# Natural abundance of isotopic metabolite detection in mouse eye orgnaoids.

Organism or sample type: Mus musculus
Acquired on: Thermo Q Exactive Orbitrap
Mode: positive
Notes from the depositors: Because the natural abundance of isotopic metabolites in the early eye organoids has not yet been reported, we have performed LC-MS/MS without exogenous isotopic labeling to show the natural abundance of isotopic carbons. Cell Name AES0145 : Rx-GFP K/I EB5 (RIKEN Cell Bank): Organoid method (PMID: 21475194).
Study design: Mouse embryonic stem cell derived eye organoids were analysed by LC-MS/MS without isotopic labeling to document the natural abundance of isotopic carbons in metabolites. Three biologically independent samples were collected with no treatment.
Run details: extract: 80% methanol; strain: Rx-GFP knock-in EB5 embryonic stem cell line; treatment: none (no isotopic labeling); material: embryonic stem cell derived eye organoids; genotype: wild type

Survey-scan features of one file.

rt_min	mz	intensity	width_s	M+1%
4.45	125.1071	3.5e4	57	-
4.47	305.1563	3.6e5	41	14
4.47	132.1308	1.6e5	30	-
4.47	123.0514	1.2e5	24	-
4.47	168.1229	8.6e4	39	-
4.47	132.0964	7.2e4	37	-
4.47	138.0547	6.1e4	59	-
4.47	208.0246	4.5e4	32	-
4.47	102.0927	4.3e4	43	-
4.47	145.1428	4.1e4	39	-
4.47	157.1430	4.1e4	33	-
4.47	148.9931	3.8e4	23	-
4.47	166.0971	3.7e4	38	-
4.47	186.1691	3.6e4	51	-
4.47	165.0434	3.6e4	32	-
4.47	154.1053	3.3e4	42	-
4.47	261.0689	3.3e4	19	-
4.47	202.1798	3.0e4	30	-
4.50	173.0782	6.9e5	33	6
4.50	277.1042	6.9e5	55	-
4.50	233.0781	5.3e5	50	8
4.50	189.0520	3.6e5	44	-
4.50	151.0962	2.9e5	43	-
4.50	282.1904	1.3e5	52	-
4.50	214.1408	1.2e5	30	-
4.50	475.3244	1.0e5	25	-
4.50	227.2226	9.9e4	26	-
4.50	102.0338	9.1e4	26	-
4.50	191.0077	8.8e4	42	-
4.50	175.0338	7.8e4	49	-
4.50	234.1847	7.8e4	39	-
4.50	132.0970	7.0e4	76	-
4.50	161.1280	6.4e4	33	-
4.50	267.1272	5.7e4	21	-
4.50	159.1226	5.5e4	37	-
4.50	203.1305	4.6e4	46	-
4.50	202.1174	4.2e4	30	-
4.50	491.2985	3.9e4	23	-
4.50	186.0579	3.9e4	71	-
4.50	172.1522	3.8e4	23	-
4.50	78.0671	3.1e4	14	-
4.50	130.0498	3.1e4	30	-
4.50	144.0653	3.0e4	19	-
4.53	123.0588	9.5e4	26	-
4.53	126.1015	6.0e4	55	-
4.53	132.1061	5.6e4	67	-
4.53	123.0612	5.4e4	34	-
4.53	279.2538	3.9e4	32	-
4.56	235.1530	4.7e4	46	-
4.56	206.1479	3.2e4	16	-
4.56	312.2001	2.7e4	14	-
4.56	231.1527	2.6e4	21	-
4.65	77.0723	5.2e4	16	-
4.65	143.1361	4.0e4	30	-
4.65	102.1016	3.9e4	23	-
4.65	230.1953	3.9e4	63	-
4.65	233.1682	3.0e4	19	-
4.65	248.2053	2.9e4	30	-
4.65	99.0915	2.5e4	14	-
4.74	203.0761	2.4e4	14	-
4.74	94.9294	2.3e4	19	-
4.77	114.0625	3.9e4	16	-
4.89	170.0727	1.8e5	7	-
4.89	161.0182	4.7e4	47	-
4.89	81.9877	3.7e4	64	-
4.89	204.9671	3.4e4	11	-
4.89	182.0922	3.4e4	49	-
4.92	131.0910	6.9e4	10	-
4.92	270.2266	3.5e4	12	-
5.00	387.1789	3.4e4	28	-
5.03	170.0730	2.9e5	21	-
5.03	132.1308	1.1e5	31	-
5.03	114.5582	5.9e4	68	-
5.03	176.9919	4.2e4	47	-
5.03	215.1482	3.7e4	46	-
5.03	85.0759	3.1e4	12	-
5.06	79.9896	3.8e5	71	-
5.06	170.0683	5.8e4	17	-
5.06	170.0646	4.1e4	28	-
5.06	202.1638	3.5e4	45	-
5.06	192.0872	3.2e4	54	-
5.09	170.0869	2.3e5	34	-
5.09	73.5315	5.6e4	21	-
5.09	235.1742	5.2e4	93	-
5.09	225.1697	4.8e4	66	-
5.09	175.1166	4.1e4	26	-
5.09	122.5469	3.9e4	31	-
5.09	121.0646	3.6e4	16	-
5.09	150.0547	3.5e4	40	-
5.09	214.1335	3.4e4	61	-
5.09	65.0192	3.3e4	53	-
5.09	185.1383	3.3e4	42	-
5.09	195.1487	3.3e4	23	-
5.09	162.1127	2.9e4	38	-
5.09	204.9672	2.9e4	29	-
5.12	95.0437	1.1e5	35	-
5.12	150.9765	7.9e4	104	-
5.12	94.5466	5.7e4	31	-
5.12	82.9448	4.0e4	79	-
5.12	135.0631	2.5e4	27	-
5.15	136.9399	6.3e5	100	-
5.15	170.0734	4.7e5	46	-
5.15	132.9870	1.5e5	45	-
5.15	148.9609	1.4e5	40	-
5.15	214.1639	7.9e4	101	-
5.15	164.9348	7.2e4	22	-
5.15	106.0456	6.4e4	59	-
5.15	132.0967	6.3e4	43	-
5.15	132.0976	5.3e4	26	-
5.15	296.1717	5.2e4	78	-
5.15	116.0889	5.0e4	33	-
5.15	230.1864	4.6e4	55	-
5.15	173.1102	4.3e4	67	-
5.15	154.1328	4.1e4	71	-
5.15	218.1759	4.0e4	21	-
5.15	824.5517	3.8e4	16	-
5.15	77.0721	3.7e4	10	-
5.15	252.1534	3.5e4	57	-
5.15	208.1272	3.3e4	14	-
5.15	112.0866	3.2e4	28	-
5.15	131.1081	3.2e4	7	-
5.15	810.5950	3.1e4	29	-
5.15	196.0364	3.1e4	40	-
5.15	106.0862	2.8e4	9	-
5.17	94.5453	9.8e4	43	-
5.17	783.5671	4.2e4	17	-
5.17	312.1998	3.6e4	65	-
5.17	220.9408	3.3e4	35	-
5.23	707.5373	5.6e4	43	-
5.23	170.0551	5.1e4	31	-
5.23	742.5340	3.0e4	24	-
5.35	312.3617	5.1e5	19	-
5.35	182.0924	2.6e4	10	-
5.43	394.2068	9.5e4	31	-
5.43	211.1541	4.7e4	67	-
5.46	146.0186	5.7e5	48	-
5.46	732.5505	5.4e5	31	49
5.46	134.0598	4.6e5	50	-
5.46	202.9689	4.4e5	83	-
5.46	208.0366	4.1e5	46	-
5.46	758.5650	4.0e5	33	55
5.46	340.3928	3.2e5	19	20
5.46	153.0737	2.7e5	50	-
5.46	303.1197	2.6e5	87	9
5.46	761.5840	2.5e5	31	-
5.46	171.0781	2.2e5	50	-
5.46	124.0755	2.0e5	24	-
5.46	784.5815	1.6e5	8	53
5.46	788.5410	1.6e5	12	40
5.46	880.5873	1.4e5	8	52
5.46	706.5345	1.4e5	29	-
5.46	704.5190	1.4e5	33	43
5.46	331.2042	1.3e5	7	-
5.46	332.3303	1.3e5	24	-
5.46	782.5649	1.2e5	7	-
5.46	730.5349	1.2e5	34	34
5.46	563.2638	1.1e5	10	43
5.46	425.1351	1.1e5	21	-
5.46	678.5033	1.1e5	26	-
5.46	313.3651	1.1e5	33	-
5.46	186.2212	9.5e4	21	-
5.46	284.3307	9.0e4	17	-
5.46	703.5709	8.3e4	7	-
5.46	790.5543	8.1e4	10	-
5.46	362.2348	7.7e4	9	-
5.46	780.5484	7.5e4	10	-
5.46	756.5497	7.3e4	14	-
5.46	808.5796	7.2e4	36	-
5.46	380.4240	7.2e4	26	-
5.46	123.0598	7.1e4	17	-
5.46	388.3926	6.9e4	34	-
5.46	754.5317	6.7e4	43	-
5.46	244.2266	5.3e4	31	-
5.46	233.1587	5.3e4	108	-
5.46	259.1284	5.2e4	69	-
5.46	806.5638	5.1e4	19	-
5.46	654.3290	5.1e4	61	-
5.46	453.1662	4.9e4	38	-
5.46	164.0820	4.6e4	14	-
5.46	234.9166	4.5e4	59	-
5.46	196.0774	4.3e4	31	-
5.46	718.5331	4.2e4	21	-
5.46	366.9747	4.2e4	14	-
5.46	184.0731	4.1e4	12	-
5.46	718.5696	4.1e4	26	-
5.46	204.1427	3.9e4	41	-
5.46	162.1049	3.9e4	33	-
5.46	772.5794	3.9e4	29	-
5.46	186.1692	3.8e4	19	-
5.46	141.1205	3.8e4	10	-
5.46	133.1149	3.3e4	15	-
5.55	101.0707	3.4e4	22	-
5.57	170.0906	1.3e5	71	-
5.57	252.0712	8.2e4	36	-
5.57	122.9642	7.4e4	41	-
5.57	114.0702	5.7e4	75	-
5.57	85.0759	3.7e4	27	-
5.57	202.1532	3.6e4	71	-
5.57	248.2053	2.9e4	10	-
5.57	162.1127	2.7e4	9	-
5.63	524.3702	2.4e5	14	28
5.63	314.1280	1.5e5	33	-
5.63	466.3283	6.7e4	21	-
5.63	170.0943	5.6e4	22	-
5.63	438.2965	5.6e4	12	-
5.63	464.3124	3.9e4	14	-
5.63	293.0976	3.5e4	12	-
5.66	522.3543	2.1e5	14	26
5.66	167.0845	5.5e4	21	-
5.66	133.0987	2.6e4	17	-
5.72	222.0545	1.7e5	65	-
5.72	208.0747	1.3e5	64	-
5.75	186.9950	5.2e5	85	-
5.75	496.3387	3.6e5	12	31
5.75	262.9771	2.8e5	28	14
5.75	480.3073	2.6e5	10	25
5.75	218.9427	2.5e5	69	-
5.75	284.9717	2.4e5	33	-
5.75	268.9979	1.8e5	33	-
5.75	222.0047	1.5e5	35	-
5.75	300.9456	1.5e5	29	-
5.75	344.9799	1.2e5	24	-
5.75	135.0026	1.2e5	108	-
5.75	329.0060	1.1e5	22	-
5.75	144.9272	1.0e5	24	-
5.75	482.3236	9.5e4	16	-
5.75	302.3046	9.1e4	14	-
5.75	278.9510	7.5e4	19	-
5.75	128.9533	6.6e4	24	-
5.75	160.9013	6.5e4	21	-
5.75	360.9542	6.1e4	21	-
5.75	213.2067	5.8e4	24	-
5.75	152.0219	5.6e4	64	-
5.75	491.2983	5.4e4	36	-
5.75	502.2909	5.3e4	9	-
5.75	191.0077	5.1e4	12	-
5.75	518.3209	5.0e4	10	-
5.75	468.3068	4.9e4	11	-
5.75	166.9504	4.8e4	33	-
5.75	220.9407	4.0e4	22	-
5.75	175.0336	3.6e4	16	-
5.75	508.3744	3.0e4	7	-
5.78	114.0618	7.3e4	40	-
5.78	140.1431	2.9e4	12	-
5.78	140.0703	2.7e4	17	-
5.78	112.0864	2.5e4	9	-
5.80	204.1428	3.3e4	17	-
5.83	138.9381	8.9e4	102	-
5.83	167.0998	6.2e4	12	-
5.83	248.2051	2.7e4	12	-
5.86	215.2226	7.8e5	24	11
5.86	129.1384	3.4e5	31	-
5.86	132.1308	1.4e5	26	-
5.86	253.2382	6.8e4	22	-
5.86	112.1120	5.4e4	34	-
5.89	166.0515	5.5e5	38	-
5.89	158.1649	4.1e5	26	12
5.89	247.0034	3.1e5	29	16
5.89	184.0564	1.1e5	33	-
5.89	227.2225	1.1e5	26	-
5.89	184.1802	7.5e4	41	-
5.89	155.1541	6.2e4	38	-
5.92	206.0270	3.6e5	35	13
5.92	183.0611	3.4e5	36	-
5.92	166.0542	2.2e5	43	-
5.92	208.1537	2.1e5	9	-
5.92	225.0715	1.7e5	55	-
5.92	131.0912	1.4e5	35	-
5.92	92.0615	1.1e5	36	-
5.92	283.1216	8.8e4	24	-
5.92	246.2421	8.0e4	28	-
5.92	132.0975	7.6e4	26	-
5.92	278.1392	6.4e4	12	-
5.92	200.0225	5.3e4	33	-
5.92	168.0516	4.3e4	43	-
5.92	125.0246	4.2e4	14	-
5.92	241.0489	3.8e4	9	-
5.92	165.0578	3.5e4	14	-
5.95	185.0586	5.8e4	29	-
5.98	96.9216	6.2e5	17	-
5.98	98.9186	1.6e5	17	-
5.98	97.0759	1.0e5	91	-
5.98	118.0901	3.5e4	10	-
6.00	82.9448	1.2e5	29	-
6.00	170.0950	3.7e4	11	-
6.04	124.0238	2.7e5	31	-
6.04	184.0450	1.6e5	40	-
6.04	140.0015	1.5e5	24	-
6.04	175.0861	1.3e5	21	-
6.04	190.1432	9.2e4	33	-
6.04	111.0551	8.5e4	50	-
6.04	172.1458	7.4e4	14	-
6.04	122.0711	6.5e4	36	-
6.04	134.0710	5.2e4	23	-
6.04	127.1049	5.0e4	12	-
6.04	135.0744	4.9e4	82	-
6.04	141.0655	3.7e4	18	-
6.04	219.1706	3.3e4	28	-
6.04	184.0617	3.3e4	12	-
6.06	168.0900	3.8e5	17	-
6.06	182.0325	3.4e5	38	-
6.06	237.1341	2.5e5	31	-
6.06	124.0868	2.3e5	41	-
6.06	139.0975	2.1e5	17	-
6.06	247.1660	1.7e5	43	-
6.06	218.1746	1.6e5	26	-
6.06	184.0298	1.5e5	41	-
6.06	141.0061	1.4e5	36	-
6.06	120.0554	1.3e5	23	-
6.06	167.0820	1.3e5	24	-
6.06	307.0616	1.1e5	40	-
6.06	154.1222	1.1e5	16	-
6.06	171.1567	8.7e4	12	-
6.06	111.0916	8.6e4	97	-
6.06	114.0627	8.0e4	40	-
6.06	114.0698	7.9e4	38	-
6.06	171.1426	7.0e4	10	-
6.06	143.0034	5.9e4	33	-
6.06	154.1054	5.0e4	61	-
6.06	116.0743	4.6e4	14	-
6.06	126.0214	4.5e4	23	-
6.06	117.0841	3.5e4	17	-
6.06	204.1687	3.2e4	36	-
6.09	142.1588	2.8e5	12	-
6.09	167.0864	2.1e5	11	-
6.09	213.1601	4.4e4	86	-
6.09	186.1693	4.2e4	16	-
6.09	156.1393	3.9e4	9	-
6.09	202.1640	3.2e4	17	-
6.12	102.0912	7.6e4	52	-
6.12	121.9742	7.5e4	24	-
6.12	94.0524	7.4e4	104	-
6.12	159.1225	6.9e4	19	-
6.12	118.0903	4.3e4	12	-
6.18	75.0634	6.6e4	53	-
6.18	101.0702	6.3e4	21	-
6.18	78.0671	6.1e4	49	-
6.18	135.1028	5.5e4	99	-
6.18	166.0972	5.4e4	58	-
6.18	85.0759	5.1e4	38	-
6.18	107.0805	4.9e4	45	-
6.18	106.0862	4.3e4	23	-
6.18	99.0915	4.1e4	17	-
6.21	95.0602	5.7e5	71	-
6.21	118.0772	2.2e5	24	-
6.21	168.0652	2.1e5	33	-
6.21	526.3127	1.8e5	9	35
6.21	131.0912	1.7e5	10	-
6.21	114.0702	8.2e4	49	-
6.21	105.0922	7.2e4	46	-
6.21	139.1227	6.3e4	33	-
6.21	151.1226	6.1e4	65	-
6.24	524.2972	1.7e5	9	-
6.24	67.0417	1.3e5	72	-
6.24	198.9647	1.3e5	36	-
6.24	132.0963	1.3e5	33	-
6.24	150.1022	9.6e4	12	-
6.24	114.0620	9.3e4	53	-
6.24	125.1071	5.1e4	69	-
6.24	193.1270	4.9e4	36	-
6.24	113.0804	4.7e4	40	-
6.24	200.0431	4.5e4	33	-
6.24	160.1328	4.4e4	10	-
6.24	168.1484	4.3e4	14	-
6.24	132.1083	4.3e4	19	-
6.27	61.0398	2.5e5	48	-
6.27	79.0290	1.2e5	45	-
6.27	83.0576	8.6e4	80	-
6.27	96.0442	5.6e4	89	-
6.27	60.0639	4.0e4	12	-
6.27	214.9383	3.8e4	21	-
6.30	112.8956	6.4e5	9	-
6.30	80.9478	4.3e5	28	-
6.30	92.0615	2.1e5	26	-
6.30	114.8926	1.7e5	9	-
6.30	142.1240	8.2e4	31	-
6.30	202.1174	6.9e4	83	-
6.30	136.0481	6.3e4	15	-
6.30	230.1952	6.1e4	60	-
6.30	165.1018	5.9e4	91	-
6.30	172.1261	5.4e4	112	-
6.30	211.9838	4.8e4	53	-
6.30	158.9807	4.4e4	36	-
6.30	168.9604	4.4e4	43	-
6.30	112.0863	4.3e4	24	-
6.30	216.9356	3.8e4	14	-
6.30	258.1080	3.8e4	15	-
6.30	126.0911	3.5e4	26	-
6.33	136.1062	7.2e5	87	-
6.33	140.1067	3.8e5	40	-
6.33	152.9828	3.0e5	69	12
6.33	128.0809	2.6e5	113	15
6.33	118.0772	2.3e5	8	-
6.33	146.1100	2.3e5	84	-
6.33	197.1029	1.9e5	28	-
6.33	174.0547	1.5e5	12	-
6.33	150.0943	1.4e5	78	-
6.33	193.1186	1.3e5	52	-
6.33	150.0547	1.1e5	26	-
6.33	599.3171	1.0e5	7	-
